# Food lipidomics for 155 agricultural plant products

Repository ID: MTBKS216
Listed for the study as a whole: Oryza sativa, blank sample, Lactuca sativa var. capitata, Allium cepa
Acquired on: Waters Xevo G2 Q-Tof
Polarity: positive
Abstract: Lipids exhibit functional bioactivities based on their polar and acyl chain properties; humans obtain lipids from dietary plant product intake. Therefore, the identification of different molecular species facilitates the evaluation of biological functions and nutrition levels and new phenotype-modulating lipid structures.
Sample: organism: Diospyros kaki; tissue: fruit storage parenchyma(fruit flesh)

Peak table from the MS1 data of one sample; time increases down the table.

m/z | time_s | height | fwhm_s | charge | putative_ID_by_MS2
599.501 | 215 | 6.0e3 | 4 | 1 |
810.536 | 216 | 3.2e3 | 4 | - |
391.286 | 216 | 1.7e3 | 28 | - |
936.576 | 216 | 2.0e3 | 3 | - |
811.529 | 216 | 1.4e3 | 5 | 1 |
778.535 | 217 | 4.1e4 | 6 | 1 | PC 36:6, C44H76NO8P [M+H]+
930.612 | 217 | 6.1e3 | 5 | 1 |
549.488 | 217 | 2.8e3 | 4 | - |
736.490 | 218 | 1.3e4 | 5 | 1 |
836.546 | 220 | 2.4e3 | 5 | 1 |
732.559 | 221 | 1.8e4 | 6 | 1 | C40H77NO10 [M+H]+
728.527 | 221 | 1.2e3 | 9 | 1 |
852.556 | 222 | 2.3e3 | 6 | - |
906.613 | 222 | 1.1e3 | 4 | - |
754.536 | 223 | 3.9e4 | 8 | 1 |
340.356 | 223 | 4.6e3 | 3 | - |
575.502 | 223 | 2.8e3 | 6 | 1 |
835.532 | 223 | 2.2e3 | 5 | - |
147.933 | 223 | 1.0e3 | 14 | - |
712.489 | 223 | 1.0e4 | 4 | 1 |
878.572 | 225 | 9.2e2 | 7 | - |
861.549 | 225 | 8.5e2 | 3 | - |
717.571 | 226 | 2.3e3 | 3 | - |
792.559 | 226 | 3.7e4 | 4 | 1 |
714.550 | 226 | 4.4e3 | 5 | 1 |
696.541 | 226 | 2.3e3 | 3 | - |
862.595 | 226 | 9.4e2 | 4 | - |
613.482 | 227 | 5.9e3 | 4 | - |
797.515 | 227 | 4.8e3 | 5 | - |
834.602 | 227 | 2.6e3 | 5 | 1 |
833.582 | 227 | 1.6e3 | 5 | - |
863.596 | 227 | 1.0e3 | 4 | - |
427.377 | 228 | 7.8e3 | 4 | 1 |
742.544 | 228 | 1.6e3 | 7 | - |
806.577 | 228 | 1.4e3 | 6 | - |
315.252 | 228 | 9.2e2 | 5 | - |
783.562 | 228 | 9.1e2 | 10 | - |
780.553 | 229 | 2.1e4 | 9 | 1 | PC 36:5, C44H78NO8P [M+H]+
738.506 | 229 | 8.4e3 | 5 | 1 |
730.536 | 230 | 9.7e3 | 10 | 1 |
778.544 | 230 | 1.9e3 | 18 | - |
688.482 | 230 | 1.8e3 | 8 | 1 |
742.535 | 230 | 1.7e3 | 7 | 1 |
688.496 | 230 | 1.7e3 | 10 | 1 |
702.503 | 230 | 1.6e3 | 5 | - |
937.585 | 231 | 8.1e3 | 4 | - |
573.487 | 231 | 1.1e3 | 14 | - |
932.630 | 232 | 3.4e4 | 6 | 1 |
429.374 | 232 | 2.3e3 | 6 | 1 |
729.512 | 232 | 1.4e3 | 7 | - |
592.503 | 232 | 1.3e3 | 6 | - |
716.565 | 233 | 2.9e4 | 6 | 1 | C40H77NO9 [M+H]+
768.557 | 233 | 1.9e4 | 6 | 1 |
554.512 | 233 | 4.5e3 | 8 | 1 |
838.566 | 233 | 3.4e3 | 7 | - |
809.598 | 233 | 1.3e3 | 8 | - |
958.649 | 236 | 4.7e4 | 6 | 1 |
963.605 | 236 | 5.6e3 | 7 | - |
837.545 | 236 | 5.0e3 | 6 | - |
577.518 | 236 | 4.8e3 | 9 | 1 |
854.572 | 236 | 4.5e3 | 6 | 1 |
719.541 | 236 | 1.1e3 | 6 | - |
908.632 | 238 | 2.5e4 | 5 | 1 |
863.564 | 238 | 3.4e3 | 10 | 1 |
915.596 | 238 | 8.9e2 | 3 | - |
756.553 | 239 | 1.9e5 | 8 | 1 | PC 34:3, C42H78NO8P [M+H]+
714.506 | 239 | 6.1e4 | 6 | 1 | PE 34:3, C39H72NO8P [M+H]+
759.563 | 239 | 4.5e3 | 8 | - |
794.575 | 239 | 4.3e3 | 8 | 1 |
1470.062 | 239 | 2.8e3 | 6 | - |
814.610 | 239 | 2.5e3 | 8 | - |
744.550 | 239 | 2.4e3 | 16 | 1 |
934.648 | 240 | 2.7e4 | 7 | 1 |
766.558 | 240 | 1.1e3 | 12 | - |
782.569 | 242 | 2.2e5 | 9 | 1 |
740.521 | 242 | 5.1e4 | 10 | 1 | PE 36:4, C41H74NO8P [M+H]+
840.620 | 242 | 2.8e3 | 10 | 1 |
1564.140 | 242 | 1.5e3 | 7 | - |
732.553 | 246 | 1.2e5 | 9 | 1 |
690.507 | 246 | 3.1e4 | 8 | 1 |
790.611 | 246 | 1.5e3 | 8 | 1 |
549.491 | 246 | 1.2e3 | 9 | - |
1473.057 | 246 | 9.5e2 | 10 | - |
961.668 | 248 | 2.3e3 | 9 | - |
758.569 | 250 | 1.4e5 | 11 | 1 | PC 34:2, C42H80NO8P [M+H]+
1448.071 | 250 | 9.8e2 | 9 | - |
1432.033 | 250 | 8.5e2 | 12 | - |
716.523 | 251 | 2.6e4 | 7 | 1 | PE 34:2, C39H74NO8P [M+H]+
770.571 | 251 | 8.1e3 | 9 | 1 |
817.639 | 251 | 9.2e2 | 7 | - |
149.933 | 251 | 8.8e2 | 63 | - |
754.549 | 251 | 8.7e2 | 18 | - |
796.593 | 253 | 7.3e4 | 7 | - |
617.514 | 253 | 1.0e4 | 7 | 1 |
575.503 | 253 | 9.5e2 | 13 | - |
784.584 | 257 | 5.5e4 | 11 | 1 |
706.534 | 257 | 1.3e3 | 10 | - |
842.640 | 257 | 8.9e2 | 9 | - |
937.667 | 259 | 2.7e4 | 8 | - |
742.536 | 259 | 1.2e4 | 16 | - | PE 36:3, C41H76NO8P [M+H]+
